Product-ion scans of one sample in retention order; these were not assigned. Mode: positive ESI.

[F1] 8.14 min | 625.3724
mz | Int.
623.0288 | 25
622.0303 | 100
617.3615 | 7
616.8582 | 10
616.3702 | 10
502.5110 | 10
497.2657 | 9
390.1154 | 7
366.1378 | 8
265.2722 | 11
264.2688 | 61
253.1000 | 6
168.0596 | 7
138.0531 | 12

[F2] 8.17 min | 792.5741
mz | Int.
737.5425 | 3
733.5017 | 2
607.5543 | 15
606.5532 | 57
605.5497 | 100
603.5347 | 4
352.2821 | 7
341.3022 | 5
339.2881 | 7
267.2659 | 3
265.2527 | 5
185.0753 | 3
184.0719 | 50
146.9817 | 4

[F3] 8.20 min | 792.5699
mz | Int.
788.6024 | 2
607.5515 | 11
606.5524 | 41
605.5475 | 100
604.5374 | 3
352.2816 | 3
339.2952 | 3
267.2686 | 3
265.2509 | 6
185.0761 | 4
184.0725 | 49
81.0687 | 2

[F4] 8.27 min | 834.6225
mz | Int.
776.5863 | 10
748.5055 | 12
747.4922 | 16
695.6195 | 12
651.5452 | 18
627.5406 | 10
577.5129 | 16
474.3604 | 20
361.2712 | 56
342.3584 | 10
339.2893 | 14
337.2777 | 11
185.0781 | 16
184.0737 | 100

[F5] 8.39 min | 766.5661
mz | Int.
766.5690 | 3
628.5309 | 5
627.5330 | 17
579.5366 | 4
578.5142 | 6
577.5161 | 11
341.3043 | 8
239.2347 | 4
186.0769 | 5
185.0764 | 17
184.0730 | 100
146.9824 | 4
133.0980 | 3
123.1137 | 3

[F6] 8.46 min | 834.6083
mz | Int.
834.6053 | 34
832.6110 | 11
776.5820 | 11
776.5287 | 17
775.5098 | 10
773.5192 | 10
695.6226 | 14
653.5554 | 9
652.5486 | 17
651.5327 | 32
577.5096 | 11
361.2739 | 20
184.0724 | 100
146.9817 | 9

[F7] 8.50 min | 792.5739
mz | Int.
788.6125 | 3
735.5259 | 5
607.5580 | 8
606.5510 | 45
605.5477 | 100
604.5325 | 5
603.5342 | 5
352.2823 | 3
341.3066 | 3
339.2874 | 4
265.2510 | 4
186.0777 | 3
185.0760 | 4
184.0725 | 58

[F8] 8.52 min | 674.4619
mz | Int.
527.3062 | 21
489.2530 | 12
471.2379 | 20
433.1895 | 17
416.1894 | 9
415.1753 | 19
379.2432 | 9
324.1905 | 7
323.1839 | 100
311.2519 | 8
268.1273 | 17
267.1223 | 90
184.0737 | 52
95.0868 | 7

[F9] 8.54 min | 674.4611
mz | Int.
528.3029 | 8
527.3060 | 25
472.2411 | 7
471.2337 | 14
434.1818 | 6
433.1850 | 16
415.1751 | 30
379.2406 | 7
323.1851 | 100
268.1248 | 12
267.1223 | 66
219.1757 | 11
184.0737 | 36
149.0615 | 6

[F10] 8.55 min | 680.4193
mz | Int.
680.4199 | 100
678.4697 | 10
677.3926 | 7
664.4511 | 9
663.4493 | 9
608.3835 | 11
607.3917 | 17
552.3253 | 10
551.3339 | 15
530.3256 | 6
496.2721 | 10
495.2690 | 30
185.0780 | 10
184.0740 | 68

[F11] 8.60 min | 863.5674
mz | Int.
675.5161 | 9
606.5576 | 49
605.5478 | 73
604.5286 | 49
603.5328 | 100
602.5434 | 10
553.2413 | 10
547.3005 | 10
490.4909 | 10
341.2994 | 9
329.1498 | 17
265.2714 | 12
184.0747 | 35
146.9816 | 10

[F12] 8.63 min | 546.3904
mz | Int.
546.3907 | 12
392.3878 | 46
375.3771 | 33
374.3768 | 100
290.2926 | 5
276.2708 | 10
184.0678 | 5
175.1492 | 7
165.1615 | 6
164.1542 | 5
155.0097 | 8
123.1137 | 6
111.1198 | 6
98.9822 | 10

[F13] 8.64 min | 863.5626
mz | Int.
804.5497 | 9
657.4917 | 11
606.5539 | 11
605.5452 | 79
604.5388 | 44
603.5319 | 100
601.5080 | 11
265.2828 | 10
259.2043 | 9
207.9956 | 12
204.0896 | 10
184.0719 | 55
169.1911 | 9
164.0844 | 9

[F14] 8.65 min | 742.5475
mz | Int.
606.5561 | 3
605.5488 | 30
604.5420 | 5
603.5349 | 25
602.5419 | 3
601.5213 | 5
552.5042 | 2
361.2671 | 2
339.2936 | 2
279.2698 | 4
267.2728 | 4
185.0721 | 4
184.0739 | 100

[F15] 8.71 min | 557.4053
mz | Int.
557.4028 | 100
539.3943 | 18
525.3135 | 6
392.1944 | 8
357.1960 | 7
339.2077 | 8
292.1575 | 7
286.1406 | 6
282.8393 | 6
281.1342 | 7
272.9279 | 7
250.2459 | 6
220.1024 | 6
197.0721 | 7

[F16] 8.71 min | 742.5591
mz | Int.
680.4883 | 3
605.5499 | 29
604.5382 | 5
603.5288 | 11
602.5518 | 2
601.5198 | 7
556.5090 | 2
185.0746 | 3
184.0728 | 100

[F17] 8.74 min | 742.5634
mz | Int.
740.5446 | 2
684.4995 | 2
605.5472 | 31
604.5349 | 4
603.5313 | 19
601.5201 | 7
560.5059 | 2
265.2527 | 3
185.0767 | 5
184.0723 | 100
164.0118 | 2
125.0001 | 2
95.0872 | 4

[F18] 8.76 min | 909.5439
mz | Int.
909.5464 | 33
907.7159 | 18
907.5018 | 16
638.6058 | 9
629.5342 | 13
627.5239 | 15
625.3732 | 9
605.5407 | 12
490.3891 | 10
355.0486 | 10
286.9927 | 9
283.0170 | 55
184.0732 | 100
109.1021 | 10

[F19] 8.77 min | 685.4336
mz | Int.
685.4338 | 25
683.4383 | 5
625.4202 | 4
609.4117 | 5
552.3253 | 5
423.2033 | 4
411.2583 | 4
377.2668 | 5
337.2705 | 6
308.1895 | 4
301.2163 | 5
278.1412 | 5
187.0281 | 5
184.0721 | 100

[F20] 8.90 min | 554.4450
mz | Int.
359.0735 | 10
355.0689 | 27
341.3217 | 48
340.3235 | 100
299.0625 | 48
284.2675 | 10
283.2625 | 40
282.0535 | 15
281.0593 | 9
236.2395 | 12
225.0413 | 23
223.0587 | 19
180.1479 | 11
102.0932 | 18

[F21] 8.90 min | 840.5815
mz | Int.
838.6774 | 11
838.6383 | 8
782.5621 | 7
778.5305 | 8
777.5989 | 7
656.5751 | 12
655.5663 | 33
654.5549 | 11
653.5478 | 19
630.5745 | 8
389.3054 | 8
185.0766 | 16
184.1041 | 10
184.0741 | 100

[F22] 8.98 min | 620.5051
mz | Int.
620.5025 | 66
618.4173 | 50
617.1520 | 33
558.0201 | 42
540.0026 | 48
477.9891 | 50
455.9913 | 100
413.9833 | 48
394.0471 | 41
373.2020 | 31
365.2019 | 29
331.9673 | 27
105.1091 | 28
104.1110 | 80

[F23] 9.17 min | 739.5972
mz | Int.
725.5505 | 3
683.4918 | 2
681.4746 | 3
603.5375 | 4
602.5109 | 5
601.5234 | 5
537.5187 | 2
382.2951 | 3
381.2943 | 34
378.2723 | 3
361.2711 | 4
186.0745 | 9
185.0752 | 18
184.0731 | 100

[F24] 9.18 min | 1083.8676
mz | Int.
850.6995 | 4
813.5391 | 4
808.6166 | 8
770.6197 | 4
727.5685 | 12
726.5613 | 32
725.8035 | 4
725.5543 | 100
704.5928 | 5
703.5676 | 4
666.4801 | 12
605.5415 | 4
371.1700 | 5
184.0715 | 4

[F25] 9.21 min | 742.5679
mz | Int.
742.5743 | 21
740.5475 | 4
725.5555 | 5
683.5015 | 5
606.5522 | 4
605.5466 | 43
604.5322 | 5
603.5388 | 9
602.5286 | 5
601.5226 | 10
482.3536 | 3
482.3186 | 3
185.0775 | 3
184.0739 | 100

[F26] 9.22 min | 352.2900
mz | Int.
265.2722 | 22
264.2674 | 80
256.2643 | 7
237.2401 | 6
224.0967 | 4
196.2101 | 5
185.0781 | 6
184.0746 | 100
166.0618 | 5
124.9976 | 6
123.1180 | 5
109.1031 | 4
107.0834 | 6
96.0791 | 7

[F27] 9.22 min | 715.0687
mz | Int.
703.5685 | 19
666.4819 | 3
576.5043 | 7
575.5424 | 5
575.4985 | 5
573.5252 | 2
542.4934 | 5
378.2856 | 5
340.2928 | 3
339.2907 | 5
337.2721 | 3
185.0744 | 6
184.0727 | 100
86.0994 | 2

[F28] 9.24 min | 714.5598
mz | Int.
712.5325 | 4
704.5744 | 14
703.5778 | 14
667.4860 | 6
666.4824 | 17
577.5200 | 4
576.5115 | 6
575.5034 | 10
543.4882 | 3
542.5014 | 4
378.2794 | 6
339.2868 | 10
185.0770 | 6
184.0733 | 100

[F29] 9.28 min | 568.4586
mz | Int.
568.4509 | 23
565.6324 | 10
394.3766 | 14
369.3543 | 21
368.3513 | 100
327.3403 | 10
312.2996 | 17
311.2860 | 15
310.3094 | 31
299.3105 | 9
282.2766 | 37
281.2923 | 9
267.2750 | 9
102.0901 | 20

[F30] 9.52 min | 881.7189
mz | Int.
881.7087 | 2
879.7010 | 14
878.6904 | 10
877.6592 | 2
697.5357 | 2
603.5258 | 4
186.0721 | 3
185.0755 | 4
184.0736 | 100
86.0976 | 4

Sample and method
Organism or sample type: Homo sapiens
MS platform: maXis
Study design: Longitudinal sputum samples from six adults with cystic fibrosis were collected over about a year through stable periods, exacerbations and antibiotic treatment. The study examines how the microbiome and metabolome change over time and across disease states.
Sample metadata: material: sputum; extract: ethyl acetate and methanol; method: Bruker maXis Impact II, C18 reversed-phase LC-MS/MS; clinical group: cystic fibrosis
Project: Longitudinal CF Sputum Samples
Tags: Cystic Fibrosis
Repository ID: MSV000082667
